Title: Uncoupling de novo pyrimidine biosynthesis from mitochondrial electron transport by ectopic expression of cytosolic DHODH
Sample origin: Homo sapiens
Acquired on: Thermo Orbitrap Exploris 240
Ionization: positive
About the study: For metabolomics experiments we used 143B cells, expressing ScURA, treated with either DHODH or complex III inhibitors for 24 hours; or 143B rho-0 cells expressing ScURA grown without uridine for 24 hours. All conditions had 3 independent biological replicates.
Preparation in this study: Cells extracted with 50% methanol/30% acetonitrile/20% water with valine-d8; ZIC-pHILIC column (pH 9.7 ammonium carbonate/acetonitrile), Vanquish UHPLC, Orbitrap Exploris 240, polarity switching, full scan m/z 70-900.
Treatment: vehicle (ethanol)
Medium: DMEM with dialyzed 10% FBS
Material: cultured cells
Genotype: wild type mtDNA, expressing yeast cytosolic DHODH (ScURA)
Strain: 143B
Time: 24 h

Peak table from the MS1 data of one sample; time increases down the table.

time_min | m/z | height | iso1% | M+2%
15.55 | 484.827 | 1.6e5 | - | -
15.55 | 546.828 | 1.2e5 | - | -
15.55 | 470.820 | 8.8e4 | - | -
15.55 | 448.838 | 7.1e4 | - | -
15.57 | 342.848 | 2.1e5 | - | -
15.57 | 364.855 | 9.8e4 | - | -
15.57 | 568.809 | 7.8e4 | - | -
15.60 | 318.829 | 1.0e5 | - | -
15.60 | 682.774 | 9.0e4 | - | -
15.60 | 584.784 | 8.1e4 | - | -
15.65 | 500.801 | 1.2e5 | - | -
15.65 | 426.856 | 6.2e4 | - | -
15.66 | 296.847 | 1.3e5 | - | -
15.66 | 494.793 | 7.0e4 | - | -
15.68 | 280.873 | 5.4e5 | - | -
15.68 | 462.845 | 3.6e5 | - | -
15.68 | 302.855 | 3.1e5 | - | -
15.71 | 274.865 | 1.1e5 | - | -
15.72 | 698.748 | 7.9e4 | - | -
15.72 | 472.811 | 7.2e4 | - | -
15.77 | 440.863 | 5.0e5 | - | -
15.77 | 456.837 | 3.0e5 | - | -
15.77 | 478.819 | 2.4e5 | - | -
15.77 | 638.810 | 1.8e5 | - | -
15.77 | 562.802 | 8.6e4 | - | -
15.77 | 316.847 | 6.0e4 | - | -
15.79 | 258.891 | 5.4e5 | - | -
15.79 | 660.792 | 1.2e5 | - | -
15.80 | 236.909 | 5.9e5 | - | -
15.82 | 654.784 | 1.0e5 | - | -
15.82 | 676.766 | 8.2e4 | - | -
15.85 | 434.855 | 3.4e5 | - | -
15.85 | 252.883 | 7.0e4 | - | -
15.88 | 610.820 | 1.5e5 | - | -
15.90 | 616.827 | 2.3e5 | - | -
15.90 | 277.095 | 8.0e4 | - | -
15.90 | 212.090 | 6.3e4 | - | -
15.93 | 274.910 | 1.1e6 | - | -
15.93 | 290.884 | 3.6e5 | - | -
15.93 | 388.254 | 1.4e5 | - | -
15.93 | 432.280 | 1.4e5 | - | -
15.94 | 213.094 | 6.2e4 | - | -
15.96 | 412.873 | 3.5e5 | - | -
15.96 | 814.774 | 6.3e4 | - | -
15.97 | 418.881 | 7.0e5 | - | -
15.97 | 632.802 | 1.2e5 | - | -
15.99 | 792.793 | 1.0e5 | - | -
15.99 | 156.077 | 9.8e4 | - | -
16.02 | 588.838 | 1.4e5 | - | -
16.02 | 390.891 | 1.4e5 | - | -
16.02 | 212.088 | 7.3e4 | - | -
16.05 | 214.927 | 2.4e5 | - | -
16.07 | 594.845 | 3.6e5 | - | -
16.07 | 150.112 | 1.3e5 | - | -
16.13 | 240.144 | 1.2e5 | - | -
16.15 | 770.811 | 1.3e5 | - | -
16.18 | 396.899 | 1.1e6 | - | -
16.19 | 240.144 | 9.8e4 | - | -
16.21 | 212.090 | 9.3e4 | - | -
16.22 | 178.975 | 1.1e5 | - | -
16.22 | 212.088 | 9.3e4 | - | -
16.22 | 176.967 | 7.1e4 | - | -
16.26 | 420.857 | 1.2e5 | - | -
16.26 | 239.967 | 9.4e4 | - | -
16.29 | 240.143 | 1.3e5 | - | -
16.30 | 302.976 | 9.7e4 | - | -
16.33 | 572.863 | 5.6e5 | - | -
16.35 | 212.103 | 7.4e4 | - | -
16.38 | 176.967 | 7.7e4 | - | -
16.40 | 430.837 | 1.2e5 | - | -
16.41 | 271.227 | 3.1e5 | - | -
16.44 | 748.828 | 2.2e5 | - | -
16.44 | 240.143 | 1.2e5 | - | -
16.44 | 607.799 | 6.1e4 | - | -
16.47 | 190.107 | 5.1e5 | - | -
16.47 | 212.089 | 1.0e5 | - | -
16.47 | 286.213 | 9.7e4 | - | -
16.49 | 212.098 | 2.6e5 | - | -
16.49 | 100.078 | 6.2e4 | - | -
16.51 | 414.863 | 6.4e4 | - | -
16.52 | 128.953 | 9.6e5 | - | -
16.52 | 146.165 | 6.9e5 | - | -
16.52 | 62.982 | 2.7e5 | - | -
16.52 | 156.991 | 1.9e5 | - | -
16.52 | 144.927 | 1.7e5 | - | -
16.55 | 550.881 | 8.6e5 | - | -
16.57 | 235.966 | 2.9e5 | - | -
16.57 | 574.839 | 1.1e5 | - | -
16.57 | 397.993 | 7.8e4 | - | -
16.58 | 314.944 | 7.3e4 | - | -
16.60 | 213.098 | 1.0e6 | 11 | -
16.60 | 257.978 | 1.9e5 | - | -
16.60 | 97.991 | 1.3e5 | - | -
16.60 | 596.821 | 7.9e4 | - | -
16.60 | 252.144 | 6.8e4 | - | -
16.62 | 257.153 | 1.4e5 | - | -
16.62 | 273.955 | 7.7e4 | - | -
16.63 | 280.994 | 1.8e5 | - | -
16.65 | 704.863 | 1.8e5 | - | -
16.65 | 299.258 | 1.5e5 | 25 | -
16.65 | 396.887 | 1.3e5 | - | -
16.65 | 308.091 | 8.1e4 | - | -
16.66 | 550.869 | 9.7e4 | - | -
16.66 | 606.801 | 7.4e4 | - | -
16.68 | 220.935 | 9.5e5 | - | -
16.68 | 290.944 | 9.3e4 | - | -
16.68 | 353.939 | 9.2e4 | - | -
16.68 | 176.976 | 7.1e4 | - | -
16.69 | 398.875 | 1.4e5 | - | -
16.69 | 240.143 | 1.2e5 | - | -
16.69 | 408.855 | 7.6e4 | - | -
16.72 | 257.948 | 1.2e5 | - | -
16.72 | 552.857 | 1.2e5 | - | -
16.72 | 273.918 | 8.7e4 | - | -
16.72 | 416.874 | 6.2e4 | - | -
16.76 | 528.899 | 6.6e5 | - | -
16.76 | 214.091 | 6.3e5 | - | -
16.76 | 393.920 | 1.2e5 | - | -
16.76 | 431.909 | 7.1e4 | - | -
16.77 | 726.846 | 2.3e5 | - | -
16.77 | 196.080 | 1.0e5 | - | -
16.77 | 585.817 | 6.4e4 | - | -
16.80 | 264.899 | 3.1e5 | - | -
16.80 | 462.845 | 1.7e5 | - | -
16.83 | 115.964 | 1.1e5 | - | -
16.83 | 212.089 | 1.0e5 | - | -
16.83 | 354.940 | 9.4e4 | - | -
16.83 | 412.864 | 8.1e4 | - | -
16.87 | 213.095 | 1.1e5 | - | -
16.88 | 178.107 | 2.6e5 | - | -
16.88 | 572.851 | 9.5e4 | - | -
16.88 | 376.893 | 9.0e4 | - | -
16.88 | 106.086 | 8.0e4 | - | -
16.88 | 584.819 | 7.7e4 | - | -
16.88 | 176.092 | 7.1e4 | - | -
16.90 | 212.089 | 1.3e5 | - | -
16.90 | 176.967 | 8.5e4 | - | -
16.91 | 259.966 | 1.2e5 | - | -
16.91 | 177.975 | 9.2e4 | - | -
16.93 | 315.942 | 1.5e5 | - | -
16.93 | 392.915 | 9.7e4 | - | -
16.94 | 158.961 | 1.7e5 | - | -
16.96 | 409.853 | 1.1e5 | - | -
16.96 | 566.845 | 8.5e4 | - | -
16.97 | 374.905 | 9.1e4 | - | -
16.97 | 588.827 | 7.1e4 | - | -
16.99 | 284.197 | 7.5e5 | 15 | -
16.99 | 253.216 | 8.3e4 | - | -
16.99 | 274.915 | 7.1e4 | - | -
17.02 | 431.835 | 6.9e4 | - | -
17.04 | 193.998 | 1.0e6 | - | -
17.04 | 212.098 | 2.7e5 | - | -
17.04 | 255.945 | 1.6e5 | - | -
17.04 | 212.102 | 1.1e5 | - | -
17.05 | 222.029 | 6.5e4 | - | -
17.07 | 195.088 | 1.7e5 | - | -
17.08 | 390.882 | 7.0e4 | - | -
17.08 | 171.138 | 6.9e4 | - | -
17.10 | 240.144 | 1.2e5 | - | -
17.10 | 277.927 | 9.6e4 | - | -
17.11 | 157.988 | 1.2e5 | - | -
17.13 | 281.948 | 6.4e4 | - | -
17.13 | 212.149 | 6.0e4 | - | -
17.15 | 123.040 | 1.3e5 | - | -
17.15 | 240.144 | 1.3e5 | - | -
17.15 | 139.018 | 8.5e4 | - | -
17.16 | 179.091 | 1.1e5 | - | -
17.16 | 295.937 | 6.1e4 | - | -
17.19 | 240.144 | 1.2e5 | - | -
17.22 | 148.097 | 2.0e5 | - | -
17.22 | 166.107 | 1.2e5 | - | -
17.22 | 428.276 | 1.1e5 | - | -
17.22 | 107.070 | 8.8e4 | - | -
17.26 | 158.986 | 7.6e4 | - | -
17.26 | 159.113 | 7.2e4 | - | -
17.35 | 240.143 | 1.2e5 | - | -
17.35 | 280.914 | 8.6e4 | 46 | -
17.40 | 212.089 | 8.1e4 | - | -
17.47 | 410.041 | 1.5e5 | - | -
17.47 | 293.222 | 8.7e4 | - | -
17.49 | 217.107 | 1.0e5 | - | -
17.52 | 234.185 | 1.8e5 | 18 | -
17.52 | 290.269 | 8.1e4 | - | -
17.52 | 259.169 | 6.1e4 | - | -
17.54 | 220.133 | 3.3e5 | 14 | -
17.54 | 161.096 | 1.4e5 | - | -
17.55 | 331.002 | 1.3e5 | - | -
17.55 | 240.143 | 1.3e5 | - | -
17.55 | 243.207 | 8.5e4 | - | -
17.55 | 194.154 | 7.0e4 | - | -
17.57 | 372.066 | 6.3e4 | - | -
17.58 | 278.203 | 1.1e5 | - | -
17.58 | 332.280 | 6.3e4 | - | -
17.60 | 329.005 | 4.2e5 | - | -
17.61 | 327.008 | 3.9e5 | - | -
17.61 | 287.222 | 8.0e4 | - | -
17.61 | 253.191 | 7.9e4 | - | -
17.61 | 259.190 | 7.0e4 | - | -
17.61 | 203.107 | 6.1e4 | - | -
17.63 | 197.129 | 1.7e5 | - | -
17.63 | 304.248 | 1.4e5 | - | -
17.63 | 239.175 | 6.7e4 | - | -
17.65 | 199.169 | 1.9e5 | 14 | -
17.65 | 316.285 | 1.4e5 | - | -
17.65 | 298.249 | 6.0e4 | - | -
17.66 | 223.181 | 2.1e5 | - | -
17.66 | 294.865 | 7.6e4 | - | -
17.68 | 278.211 | 8.5e4 | - | -
17.68 | 222.149 | 6.9e4 | - | -
17.71 | 209.154 | 1.1e5 | - | -
17.71 | 237.196 | 1.1e5 | - | -
17.71 | 229.199 | 6.2e4 | - | -
17.71 | 196.170 | 6.0e4 | - | -
17.72 | 104.071 | 1.0e6 | - | -
17.72 | 149.023 | 2.3e5 | - | -
17.72 | 388.227 | 1.7e5 | 28 | -
17.72 | 87.092 | 1.6e5 | - | -
17.72 | 212.099 | 1.6e5 | - | -
17.72 | 232.181 | 1.3e5 | - | -
17.72 | 236.201 | 1.1e5 | - | -
17.72 | 235.181 | 8.9e4 | - | -
17.72 | 244.227 | 6.3e4 | - | -
17.74 | 324.217 | 2.3e5 | 21 | -
17.74 | 139.123 | 1.4e5 | - | -
17.74 | 238.180 | 1.3e5 | - | -
17.76 | 279.159 | 8.0e5 | 19 | -
17.76 | 275.176 | 3.0e5 | - | -
17.76 | 225.196 | 2.8e5 | 15 | -
17.76 | 258.243 | 1.2e5 | - | -
17.76 | 205.086 | 7.7e4 | - | -
17.77 | 228.196 | 3.7e5 | - | -
17.77 | 276.200 | 7.3e4 | - | -
17.79 | 111.092 | 1.6e5 | - | -
17.79 | 250.180 | 6.9e4 | - | -
17.80 | 181.134 | 1.2e5 | - | -
17.80 | 182.118 | 8.8e4 | - | -
17.80 | 276.180 | 6.0e4 | - | -
17.82 | 272.258 | 2.1e5 | - | -
17.85 | 231.186 | 1.3e5 | - | -
17.85 | 254.248 | 6.6e4 | - | -
17.88 | 247.181 | 8.6e4 | - | -
17.90 | 220.170 | 8.8e4 | - | -
17.91 | 391.284 | 1.1e5 | 27 | -
17.94 | 462.845 | 9.9e4 | - | -
17.99 | 419.316 | 1.2e5 | - | -
18.05 | 708.512 | 1.2e5 | - | -
18.05 | 286.881 | 9.6e4 | - | -
18.07 | 338.342 | 6.1e5 | 24 | -
18.09 | 383.400 | 1.2e5 | - | -
18.10 | 680.481 | 1.7e5 | 48 | -
18.10 | 432.023 | 9.5e4 | - | -
18.12 | 220.935 | 9.3e5 | - | -
18.12 | 194.085 | 8.9e5 | - | -
18.12 | 146.165 | 4.3e5 | 8 | -
18.12 | 264.899 | 2.9e5 | - | -
18.12 | 663.454 | 1.0e5 | - | -
18.12 | 709.515 | 6.8e4 | - | -
18.12 | 143.154 | 6.0e4 | - | -
18.13 | 310.192 | 1.6e5 | 19 | -
18.18 | 454.005 | 6.2e4 | - | -
18.18 | 362.876 | 6.1e4 | - | -
18.23 | 220.935 | 8.3e5 | - | -
18.23 | 158.165 | 1.1e5 | - | -
18.26 | 113.107 | 4.8e5 | - | -
18.26 | 340.894 | 8.3e4 | - | -
18.31 | 202.922 | 7.9e4 | - | -
18.35 | 72.081 | 2.9e5 | - | -
18.43 | 194.085 | 6.7e5 | - | -
18.43 | 168.069 | 6.4e4 | - | -
18.48 | 128.954 | 5.5e5 | - | -
18.51 | 104.071 | 8.2e5 | - | -
18.59 | 104.071 | 8.4e5 | - | -
18.59 | 115.123 | 3.6e5 | - | -
18.73 | 194.085 | 5.9e5 | - | -
18.75 | 184.181 | 1.7e5 | - | -
18.77 | 186.912 | 8.2e4 | - | -
18.78 | 171.113 | 1.0e6 | - | -
18.80 | 274.910 | 1.3e5 | - | -
18.86 | 128.954 | 5.7e5 | - | -
18.86 | 250.892 | 6.5e4 | - | -
18.91 | 315.301 | 2.9e5 | - | -
18.93 | 171.113 | 9.7e5 | - | -
18.96 | 194.085 | 5.4e5 | - | -
18.96 | 88.076 | 3.6e5 | - | -
18.97 | 234.918 | 2.3e5 | - | -
19.01 | 171.113 | 9.0e5 | - | -
19.02 | 240.143 | 9.4e4 | - | -
19.09 | 128.954 | 5.7e5 | - | -
19.09 | 194.085 | 5.3e5 | - | -
19.20 | 239.149 | 4.6e5 | - | -
19.26 | 194.085 | 5.5e5 | - | -
19.28 | 104.071 | 6.6e5 | - | -
19.28 | 182.165 | 8.8e4 | - | -
19.28 | 250.217 | 6.2e4 | - | -
19.32 | 194.085 | 5.0e5 | - | -
19.36 | 128.954 | 5.3e5 | - | -
19.37 | 171.113 | 8.2e5 | - | -
19.53 | 128.954 | 5.1e5 | - | -
19.53 | 194.085 | 4.7e5 | - | -
19.57 | 212.212 | 1.4e5 | - | -
19.60 | 194.085 | 4.3e5 | - | -
19.63 | 85.076 | 5.6e5 | - | -
19.63 | 103.087 | 2.1e5 | - | -
19.63 | 98.071 | 1.1e5 | - | -
19.65 | 230.248 | 7.4e4 | - | -
19.79 | 239.149 | 4.1e5 | - | -
19.84 | 194.085 | 4.2e5 | - | -
19.85 | 85.076 | 3.1e5 | - | -
19.85 | 98.071 | 1.2e5 | - | -
19.85 | 103.087 | 1.2e5 | - | -
19.92 | 217.107 | 6.8e4 | - | -
19.98 | 85.076 | 4.2e5 | - | -
19.98 | 98.071 | 2.2e5 | - | -
19.98 | 103.087 | 1.7e5 | - | -
20.05 | 194.085 | 4.0e5 | - | -
20.08 | 239.149 | 4.0e5 | - | -
20.13 | 103.087 | 2.0e5 | - | -
20.13 | 98.071 | 1.3e5 | - | -
20.18 | 194.085 | 4.1e5 | - | -
20.18 | 217.107 | 6.6e4 | - | -
20.24 | 171.113 | 7.8e5 | - | -
20.24 | 85.076 | 4.7e5 | - | -
20.24 | 103.087 | 2.1e5 | - | -
20.24 | 98.071 | 1.3e5 | - | -
20.29 | 104.071 | 6.4e5 | - | -
20.31 | 85.076 | 4.9e5 | - | -
20.31 | 103.087 | 2.2e5 | - | -
20.31 | 98.071 | 1.1e5 | - | -
20.37 | 217.107 | 6.6e4 | - | -
20.39 | 171.113 | 8.0e5 | - | -
20.39 | 194.085 | 3.8e5 | - | -
20.40 | 85.076 | 6.9e5 | - | -
20.40 | 103.087 | 2.6e5 | - | -
20.40 | 98.071 | 1.9e5 | - | -
20.48 | 104.071 | 6.5e5 | - | -
20.58 | 128.954 | 4.3e5 | - | -
20.68 | 85.076 | 3.6e5 | - | -
20.68 | 98.071 | 1.4e5 | - | -
20.68 | 103.087 | 1.2e5 | - | -
20.71 | 239.149 | 4.0e5 | - | -
20.77 | 85.076 | 7.7e5 | - | -
20.77 | 98.071 | 3.6e5 | - | -
20.77 | 103.087 | 2.8e5 | - | -
20.77 | 101.071 | 8.9e4 | - | -
20.80 | 194.085 | 3.7e5 | - | -
21.05 | 194.085 | 4.0e5 | - | -
21.16 | 85.076 | 4.4e5 | - | -
21.16 | 103.087 | 2.1e5 | - | -
21.16 | 98.071 | 1.4e5 | - | -
21.40 | 194.085 | 4.2e5 | - | -
21.40 | 217.107 | 6.4e4 | - | -
21.49 | 194.085 | 4.2e5 | - | -
21.57 | 217.107 | 6.9e4 | - | -
21.65 | 171.113 | 1.1e6 | - | -
21.67 | 98.071 | 1.3e5 | - | -
21.69 | 83.060 | 6.2e4 | - | -
21.75 | 85.076 | 4.0e5 | - | -
21.75 | 103.087 | 1.7e5 | - | -
21.78 | 194.085 | 4.3e5 | - | -
21.91 | 194.085 | 4.6e5 | - | -
21.94 | 85.076 | 4.1e5 | - | -
21.94 | 103.087 | 1.8e5 | - | -
21.94 | 98.071 | 1.4e5 | - | -
22.01 | 194.085 | 4.5e5 | - | -
22.23 | 85.076 | 1.4e5 | - | -
22.23 | 103.087 | 9.2e4 | - | -
22.23 | 98.071 | 8.9e4 | - | -
22.28 | 194.085 | 4.9e5 | - | -
22.33 | 104.071 | 1.1e6 | - | -
22.44 | 85.076 | 2.9e5 | - | -
22.44 | 103.087 | 1.3e5 | - | -
22.60 | 85.076 | 3.8e5 | - | -
22.60 | 103.087 | 1.9e5 | - | -
22.60 | 98.071 | 1.7e5 | - | -
22.68 | 217.107 | 6.6e4 | - | -
22.69 | 194.085 | 4.6e5 | - | -
22.95 | 194.085 | 5.0e5 | - | -
